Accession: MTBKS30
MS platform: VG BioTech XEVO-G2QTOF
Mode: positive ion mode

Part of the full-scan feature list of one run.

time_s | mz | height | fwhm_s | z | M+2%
44 | 86.991 | 1.2e2 | 4 | - | -
45 | 110.008 | 1.6e3 | 6 | - | -
75 | 420.972 | 4.6e1 | 3 | - | -
75 | 201.955 | 3.4e2 | 7 | - | -
75 | 393.985 | 2.3e2 | 4 | - | -
90 | 111.007 | 3.9e2 | 6 | - | -
91 | 68.997 | 1.4e2 | 3 | - | -
91 | 139.002 | 4.4e2 | 7 | - | -
160 | 163.039 | 4.5e2 | 5 | - | -
262 | 287.055 | 4.9e2 | 7 | - | -
304 | 509.180 | 2.2e2 | 5 | - | -
305 | 509.196 | 1.6e2 | 6 | - | -
306 | 509.170 | 2.9e2 | 5 | - | -
329 | 528.205 | 2.2e2 | 5 | - | -
330 | 509.182 | 1.6e2 | 4 | - | -
333 | 527.193 | 1.1e3 | 7 | - | -
333 | 529.205 | 6.1e1 | 6 | - | -
352 | 483.202 | 3.5e2 | 4 | - | -
714 | 102.128 | 1.1e2 | 4 | - | -
794 | 97.969 | 1.8e2 | 6 | - | -
796 | 141.954 | 1.1e2 | 6 | - | -
798 | 141.964 | 6.7e1 | 5 | - | -
807 | 141.961 | 8.2e1 | 5 | - | -
